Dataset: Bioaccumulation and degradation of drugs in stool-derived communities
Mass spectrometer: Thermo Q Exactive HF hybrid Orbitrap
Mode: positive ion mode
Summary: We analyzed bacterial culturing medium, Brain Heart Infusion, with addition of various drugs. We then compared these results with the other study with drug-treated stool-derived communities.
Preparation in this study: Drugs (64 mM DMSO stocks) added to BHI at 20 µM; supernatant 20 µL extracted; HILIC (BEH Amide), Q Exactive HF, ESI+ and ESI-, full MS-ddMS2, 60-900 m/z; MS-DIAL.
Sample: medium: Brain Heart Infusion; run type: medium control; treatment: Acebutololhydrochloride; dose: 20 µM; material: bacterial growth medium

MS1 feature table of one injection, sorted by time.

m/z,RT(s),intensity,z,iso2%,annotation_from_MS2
178.9460,34,1.8e7,-,-,
79.0216,34,4.7e9,1,5,
287.1965,34,5.1e6,-,-,
126.4943,34,5.0e6,-,-,
252.1231,34,4.7e6,-,-,
135.4995,34,6.9e6,-,-,
110.0603,35,2.9e7,-,-,C6H8NO+
402.8901,35,5.1e6,-,-,
79.0217,36,5.0e9,1,7,
144.9879,36,2.6e7,-,-,
256.9599,36,7.2e7,1,8,
63.9982,36,2.7e7,-,-,
158.0346,36,1.5e7,-,-,
254.9646,36,4.9e6,-,-,
79.0216,36,5.3e9,1,6,
157.0352,36,8.5e8,1,9,C4H13O2S2+
80.0210,36,5.0e7,-,-,
120.0480,37,1.2e7,-,-,
61.0112,38,2.3e7,-,-,
81.0258,38,1.5e7,-,-,
123.0554,38,9.5e7,1,-,Nicotinamide; C6H6N2O [M+H]+
79.0216,39,4.1e9,1,-,
183.1128,39,7.8e6,-,-,C9H15N2O2+
110.0603,39,3.8e7,1,-,C6H8NO+
273.9501,39,6.4e6,-,-,
81.0173,40,1.7e8,-,-,
261.1234,41,2.0e7,-,-,cyclo(tyrosyl-prolyl); C14H16N2O3 [M+H]+
169.0972,41,7.7e6,-,-,C8H13N2O2+
218.1387,41,6.3e6,-,-,C10H20NO4+
167.0815,41,5.1e6,-,-,C8H11N2O2+
199.1077,41,8.5e6,-,-,
126.0551,42,9.3e6,1,-,C6H8NO2+
79.0216,43,1.9e9,-,-,
155.0815,43,7.2e6,1,-,
236.9626,43,4.7e6,-,-,
146.0812,43,2.2e7,1,-,
86.0604,43,2.8e7,1,-,
79.0088,44,5.4e6,-,-,
193.1700,45,7.1e6,1,-,C12H21N2+
98.0604,45,6.4e6,1,-,
98.0604,47,6.1e6,-,-,
182.1288,47,6.0e6,-,-,C9H16N3O+
179.1543,47,1.4e7,1,-,
314.2074,47,1.0e7,1,2,
124.0871,47,5.2e6,-,-,C6H10N3+
141.9586,47,8.5e6,1,-,
182.9852,48,3.1e7,1,-,
140.0706,48,9.6e6,1,-,C7H10NO2+
110.0203,48,5.3e6,-,-,
213.1387,48,8.1e6,1,13,C14H17N2+
185.0969,48,5.3e6,1,-,
165.1387,49,2.6e7,1,-,C10H17N2+
293.1132,49,6.7e6,-,-,
191.1543,50,9.1e6,-,-,C12H19N2+
79.0216,50,1.7e8,-,-,
199.1230,51,1.1e7,1,-,C13H15N2+
185.0921,52,7.7e6,1,-,
250.1162,52,7.4e6,1,-,
157.0972,52,6.2e6,1,-,C7H13N2O2+
298.0969,52,8.5e7,1,4,5'-methylthioadenosine; C11H15N5O3S [M+H]+
211.1077,53,1.4e7,1,-,C10H15N2O3+
124.0871,53,6.8e6,-,-,C6H10N3+
228.1343,53,6.2e7,1,-,C10H18N3O3+
151.1230,53,4.0e7,1,-,C9H15N2+
213.1234,53,6.9e6,1,-,C10H17N2O3+
88.1125,54,5.4e6,-,-,
74.0969,54,5.0e6,-,-,
243.1487,54,4.8e6,-,-,
261.1269,54,4.8e6,1,-,C11H21N2O3S+
61.0402,54,5.5e6,-,-,
185.1073,55,1.1e7,1,-,C12H13N2+
243.1340,55,1.0e7,1,-,C11H19N2O4+
79.0217,55,9.3e7,-,-,
262.1187,55,6.1e6,1,-,C13H16N3O3+
186.0761,56,6.6e6,-,-,C8H12NO4+
61.0402,56,5.5e6,-,-,
220.1180,58,6.2e7,1,1,pantothenic acid; C9H17NO5 [M+H]+
242.1000,58,6.3e6,1,-,
183.0916,58,6.2e6,-,-,
225.1234,58,1.4e7,1,-,C11H17N2O3+
79.0217,60,7.6e7,-,-,
242.1499,60,6.9e7,1,-,
199.1078,60,3.7e7,1,-,C9H15N2O3+
411.2604,60,2.2e7,1,-,C20H35N4O5+
264.1320,60,1.1e7,1,-,
124.0871,60,7.0e6,-,-,C6H10N3+
86.0968,60,6.2e6,1,-,
255.0064,60,5.2e6,1,15,
132.1020,60,2.1e7,1,-,C6H14NO2+
175.1078,60,1.2e7,1,-,C7H15N2O3+
124.0871,61,7.1e6,-,-,C6H10N3+
276.1344,61,6.7e6,1,-,C14H18N3O3+
185.0921,62,1.2e7,-,-,C8H13N2O3+
427.2553,62,8.3e6,1,-,C20H35N4O6+
124.0395,62,3.4e7,1,-,C6H6NO2+
214.1186,63,1.2e7,1,-,C9H16N3O3+
102.1280,64,1.1e7,1,-,C6H16N+
79.0217,64,6.0e7,-,-,
227.1026,64,4.3e7,1,1,
330.2025,64,1.1e7,-,-,C15H28N3O5+
140.0819,64,8.0e6,1,-,C6H10N3O+
246.0908,64,5.5e6,-,-,C9H16N3O3S+
209.0922,65,8.7e6,1,-,C10H13N2O3+
150.0775,65,6.1e6,-,-,
88.1125,65,5.0e6,-,-,
124.0871,67,7.3e6,-,-,C6H10N3+
213.1063,68,5.7e6,1,-,
170.0812,68,2.5e7,1,2,C8H12NO3+
196.1697,68,1.9e7,1,-,C12H22NO+
178.1339,68,1.2e7,1,-,C10H16N3+
124.0871,68,8.8e6,-,-,C6H10N3+
198.1853,68,8.0e6,-,-,C12H24NO+
171.0765,68,6.7e6,1,-,
88.1125,68,5.8e6,-,-,
158.0813,68,4.8e6,1,-,C7H12NO3+
226.1187,69,1.8e7,1,-,C10H16N3O3+
212.1030,69,5.7e7,-,-,C9H14N3O3+
195.0766,69,2.1e7,1,-,C9H11N2O3+
245.0956,70,6.2e7,1,4,C10H17N2O3S+
137.1074,70,3.5e7,1,-,C8H13N2+
184.1082,70,1.3e7,-,-,C8H14N3O2+
181.0972,70,9.2e6,1,-,C9H13N2O2+
132.1020,71,1.1e7,-,-,C6H14NO2+
79.0217,71,5.2e7,-,-,
137.1074,72,3.5e7,-,-,C8H13N2+
79.0217,73,5.0e7,-,-,
149.1074,73,8.6e6,1,-,C9H13N2+
88.1125,73,7.0e6,-,-,
124.0871,73,9.2e6,-,-,C6H10N3+
276.1344,75,4.1e7,1,-,C14H18N3O3+
228.1344,75,7.9e6,1,-,C10H18N3O3+
259.1078,75,5.1e6,-,-,
86.0605,76,1.0e7,1,-,
147.0765,76,9.7e6,1,-,
79.0217,77,4.3e7,-,-,
206.1024,77,1.3e7,1,-,C8H16NO5+
183.1129,79,7.2e6,1,-,
79.0217,80,3.4e7,-,-,
167.1180,81,5.4e6,-,-,C9H15N2O+
123.0918,82,3.1e7,1,-,C7H11N2+
135.0918,82,8.8e6,1,-,C8H11N2+
427.2552,82,6.8e6,1,4,C20H35N4O6+
227.1026,83,2.4e7,1,1,
102.1280,84,7.3e6,-,-,C6H16N+
234.0849,85,5.7e6,1,4,
158.0812,86,3.3e7,1,-,C7H12NO3+
212.1030,86,6.6e7,-,-,C9H14N3O3+
124.0871,87,1.0e7,-,-,C6H10N3+
213.1062,87,6.4e6,-,-,
245.0955,88,1.8e7,1,-,C10H17N2O3S+
184.0638,88,2.0e7,1,-,C5H14NO4S+
79.0216,89,3.2e7,-,-,
88.1124,91,9.5e6,-,-,C5H14N+
124.0871,94,1.2e7,1,-,C6H10N3+
109.0763,94,1.8e7,1,-,C6H9N2+
88.1125,94,1.3e7,1,-,C5H14N+
226.1186,94,8.1e6,1,-,C10H16N3O3+
136.0618,94,5.1e7,-,-,C5H6N5+
124.0870,96,6.7e6,-,-,C6H10N3+
328.1867,97,7.7e6,-,-,C15H26N3O5+
243.1340,97,4.2e7,1,1,
137.0651,97,1.2e7,-,-,
485.2607,97,5.7e6,1,-,
153.1022,98,6.3e6,1,-,C8H13N2O+
337.2120,98,1.2e9,1,2,Acebutolol; C18H28N2O4 [M+H]+
84.3019,98,1.4e7,-,-,
84.3035,98,9.1e6,-,-,
136.0618,99,2.1e8,-,-,C5H6N5+
79.0217,99,2.7e7,-,-,
105.0702,99,1.8e7,1,-,C8H9+
122.0966,99,1.4e7,1,-,C8H12N+
194.1652,99,7.6e6,1,-,C11H20N3+
102.1280,100,1.0e7,-,-,C6H16N+
272.1003,100,1.3e7,1,-,
159.0278,100,5.0e6,1,-,
219.0798,101,1.3e7,1,4,C8H15N2O3S+
79.0217,101,2.8e7,-,-,
124.0871,101,1.0e7,-,-,
137.0458,102,2.0e8,1,-,
114.0658,102,1.8e7,-,-,C4H8N3O+
404.1427,102,3.7e7,1,2,
164.0819,102,3.1e7,1,-,C8H10N3O+
102.1280,102,1.3e7,-,-,C6H16N+
206.1024,102,1.1e7,1,-,C8H16NO5+
268.1041,103,5.1e8,1,1,
200.1030,103,9.6e6,1,-,C8H14N3O3+
183.0765,103,6.1e6,1,-,
67.0252,103,6.1e6,-,-,
60.0450,103,5.4e6,-,-,
74.0969,103,5.2e6,-,-,
95.0607,103,4.9e6,-,-,
250.1048,103,1.1e7,-,-,
269.1015,103,5.2e6,-,-,
129.1024,104,9.4e6,-,-,C6H13N2O+
223.1441,104,5.6e6,1,-,C12H19N2O2+
381.1631,104,5.2e6,1,-,
114.0664,105,1.4e9,1,-,C4H8N3O+
227.1251,105,3.1e8,1,-,C8H15N6O2+
115.0698,105,6.2e7,1,-,
95.0607,105,1.8e7,1,-,
115.0635,105,1.6e7,1,-,
228.1222,105,6.0e6,-,-,
117.0853,106,8.4e6,-,-,
172.1193,106,7.7e6,-,-,C6H14N5O+
99.0920,106,7.2e6,-,-,C5H11N2+
84.0812,106,9.2e6,1,-,C5H10N+
102.1281,106,1.6e7,1,7,C6H16N+
86.0968,106,1.1e7,1,-,
214.0897,107,4.6e7,1,4,
104.1072,108,2.1e9,-,-,C5H14NO [M]+
167.0928,108,8.5e6,-,-,
113.1638,108,1.6e7,-,-,
104.1072,109,2.4e9,1,-,C5H14NO [M]+
105.1106,109,1.4e8,1,-,
167.1179,109,4.9e6,-,-,
124.0871,110,1.0e7,-,-,C6H10N3+
139.0866,110,4.8e6,-,-,C7H11N2O+
88.1125,111,8.3e6,-,-,
409.2446,111,4.9e6,1,-,C20H33N4O5+
79.0217,112,1.7e7,-,-,
88.1125,112,8.7e6,-,-,
140.0819,112,8.1e6,1,-,
211.1190,112,7.1e6,1,-,C9H15N4O2+
194.1653,113,1.7e7,1,-,C11H20N3+
602.2645,113,6.7e6,1,8,C29H40N5O7S+
166.0724,114,1.4e7,1,-,
277.1184,114,1.2e7,1,1,
154.0724,114,1.4e7,1,-,C5H7N5O [M+H]+
85.1326,114,1.3e7,-,-,
124.0871,114,1.3e7,1,2,C6H10N3+
358.2702,114,1.0e7,1,3,
314.1711,114,8.6e6,1,-,C14H24N3O5+
340.1869,114,6.0e6,1,-,
88.0761,114,5.9e6,1,-,C4H10NO+
292.1292,114,1.2e7,1,-,C14H18N3O4+
156.1132,114,6.5e6,1,-,C7H14N3O+
457.2296,115,1.5e7,1,4,C20H33N4O8+
273.1599,115,5.0e6,1,-,C16H21N2O2+
229.1183,115,7.9e7,1,1,C10H17N2O4+
279.1705,115,1.8e7,1,2,
174.1125,116,8.2e6,1,-,C8H16NO3+
124.0871,116,1.2e7,-,-,C6H10N3+
316.1293,117,2.1e7,-,-,
121.0650,117,1.0e7,1,-,C8H9O+
74.0717,117,1.7e7,-,-,
376.2233,117,1.5e7,1,3,
183.1128,118,1.3e7,1,-,
209.1285,118,1.0e7,1,-,C11H17N2O2+
255.1704,118,1.5e7,1,-,C13H23N2O3+
126.0663,118,5.3e6,1,-,
194.1652,119,1.4e7,1,-,C11H20N3+
90.0917,119,5.1e6,1,-,
130.0976,119,2.9e8,1,-,
112.0872,119,2.9e7,1,-,
70.0656,119,2.7e7,1,-,
344.2546,119,1.6e7,1,3,
131.1010,119,1.5e7,-,-,
289.1548,119,1.1e7,1,-,C16H21N2O3+
211.1442,119,9.4e6,1,-,
285.1347,119,4.9e6,1,-,
251.1503,120,2.8e8,1,1,
746.4199,120,5.0e6,1,10,
496.2770,120,5.5e7,1,4,C23H38N5O7+
127.1232,120,1.9e7,1,-,
79.0218,120,1.4e7,-,-,
317.1345,120,1.0e7,1,3,C13H21N2O7+
84.0812,120,8.7e6,-,-,
237.1234,121,5.0e6,1,-,C12H17N2O3+
139.0867,121,5.0e6,1,-,
308.1718,121,2.1e7,1,-,
245.1861,121,1.4e8,1,1,
112.0508,121,4.9e7,1,-,
74.0605,121,2.2e7,-,-,
132.1023,121,9.4e6,-,-,
180.1496,121,6.8e6,1,-,C10H18N3+
356.2293,121,5.9e6,1,-,
473.2763,122,3.2e7,1,4,C25H37N4O5+
342.2390,122,1.1e7,1,-,diprotin A; C17H31N3O4 [M+H]+
74.0605,123,3.2e7,1,-,
889.4823,123,1.2e7,1,17,
265.1548,123,7.5e6,1,-,
318.2177,123,7.0e6,1,-,
285.1347,124,2.6e7,1,-,
237.1347,124,8.5e6,1,-,C11H17N4O2+
269.1068,125,1.5e7,1,4,C11H17N4O2S+
308.1719,125,1.4e7,1,-,
242.1137,125,7.0e6,1,-,C10H16N3O4+
636.3395,125,5.3e6,1,8,C34H46N5O7+
279.1705,125,2.6e7,1,1,
261.0906,125,1.5e7,1,3,C10H17N2O4S+
330.2389,125,8.6e6,1,-,
318.1814,126,5.8e6,1,-,
427.2917,126,2.7e7,1,3,C21H39N4O5+
505.3024,126,1.2e7,1,5,
263.1425,126,7.8e6,1,-,C11H23N2O3S+
241.1547,126,6.1e6,1,-,C12H21N2O3+
137.0459,127,9.0e6,1,-,
661.4034,127,6.9e6,1,-,C32H53N8O7+
230.1135,127,5.9e6,-,-,
235.1188,127,1.3e9,1,1,
160.1333,127,1.9e7,1,-,C8H18NO2+
236.1163,127,1.7e7,-,-,
469.2309,127,9.4e6,1,-,C22H29N8O4+
237.1346,127,2.3e7,1,-,
627.3502,128,3.0e7,1,7,
328.2231,128,1.0e7,-,-,
270.1925,128,7.0e7,1,-,C12H24N5O2+
111.0443,128,2.0e7,1,-,
79.0217,128,1.2e7,-,-,
60.0564,128,1.1e7,-,-,
60.0562,129,1.6e7,-,-,
116.0820,129,1.3e7,-,-,C4H10N3O+
146.1176,129,8.9e6,1,-,C7H16NO2+
439.2916,130,1.9e7,1,3,C22H39N4O5+
229.0971,130,5.9e6,1,-,
491.2866,130,3.5e7,1,4,
231.1125,130,1.3e7,1,-,
195.1129,130,5.2e6,1,-,C10H15N2O2+
316.2231,131,6.1e6,1,-,C15H30N3O4+
242.1863,131,5.2e7,1,1,C12H24N3O2+
362.2078,131,5.1e6,1,-,
397.2083,132,6.6e7,1,3,C18H29N4O6+
627.3722,132,7.8e6,1,-,
382.2198,132,7.5e6,1,-,
213.1233,132,5.1e6,1,-,C10H17N2O3+
152.0567,132,1.3e8,1,-,
231.1703,132,1.1e8,-,-,C11H23N2O3+
304.1767,132,3.5e7,1,-,
558.3289,132,2.0e7,1,7,
288.1489,132,1.1e7,1,-,
304.1659,132,5.0e6,1,-,
265.1547,133,1.3e7,1,-,Valylphenylalanine; C14H20N2O3 [M+H]+
530.2977,133,3.8e7,1,6,C27H40N5O6+
232.1737,133,1.4e7,-,-,
300.1554,133,1.1e7,1,-,C13H22N3O5+
212.1030,134,2.2e7,1,-,C9H14N3O3+
256.1768,134,2.1e7,1,-,C11H22N5O2+
301.1295,134,9.8e6,1,-,C15H17N4O3+
192.0866,135,5.5e7,1,1,C7H14NO5+
217.0971,135,8.3e6,1,5,
393.2232,135,8.2e6,1,-,C17H33N2O8+
295.1652,135,5.3e6,1,-,C15H23N2O4+
263.1424,135,6.6e6,-,-,
254.1610,136,1.0e9,1,1,
255.1585,136,1.2e7,-,-,
63.5396,136,1.2e7,-,-,
195.1128,136,1.0e7,1,-,C10H15N2O2+
79.0217,136,7.9e6,-,-,
63.5406,136,7.7e6,-,-,
209.1033,136,1.3e8,1,-,C9H13N4O2+
276.1707,136,1.2e7,1,-,C15H22N3O2+
229.0642,136,4.9e6,-,-,
385.2446,136,1.3e8,1,2,C18H33N4O5+
129.1024,136,3.0e7,1,-,
328.2231,136,2.7e7,1,-,
366.1790,136,1.9e7,1,5,
461.2429,136,6.4e6,1,-,C20H37N4O6S+
423.2004,137,5.1e7,1,6,
243.0531,137,1.8e7,1,6,
247.0593,137,7.6e6,-,-,
120.0809,137,4.2e8,1,-,C8H10N+
205.0972,137,2.3e8,1,-,
188.0706,137,9.9e7,1,-,
103.0545,137,3.4e7,1,-,
118.0653,137,1.1e7,1,-,
461.1564,137,1.1e7,1,16,
131.0492,137,7.7e6,1,-,C9H7O+
107.0494,137,6.5e6,-,-,
149.0598,137,6.2e6,-,-,
166.0862,138,1.5e9,1,-,C9H12NO2+
281.0089,138,1.9e7,1,15,
167.0832,138,5.2e6,-,-,
241.9980,138,8.5e7,1,15,
293.1607,138,7.7e6,1,-,
445.0329,138,7.4e6,-,-,
325.9593,138,5.2e6,-,-,
86.0968,138,1.0e8,-,-,
228.1707,138,1.6e7,1,-,C11H22N3O2+
122.9246,138,1.6e7,-,-,
292.1170,138,1.1e7,-,-,
291.9751,139,7.2e6,-,-,
290.8472,139,5.0e6,-,-,
208.0138,139,5.4e7,1,13,
132.1019,139,1.9e9,1,-,
86.0969,139,3.6e8,-,-,
263.1391,139,9.4e6,1,-,
133.0993,139,8.2e6,1,-,
226.1551,140,1.2e8,1,-,C11H20N3O2+
229.1547,141,1.7e8,1,1,
320.1720,141,1.2e7,1,-,C15H22N5O3+
267.1106,142,1.3e7,1,8,
212.1030,142,7.6e6,-,-,C9H14N3O3+
302.2075,142,7.0e6,1,-,
340.1634,142,4.8e6,-,-,C14H27KN3O4+
86.0968,142,4.0e8,1,-,
133.1053,142,9.0e7,-,-,
195.0877,142,1.7e7,-,-,C8H11N4O2+
148.0968,142,1.6e7,1,-,C6H14NO3+
69.0704,142,1.4e7,1,-,
207.1419,142,7.9e6,-,-,
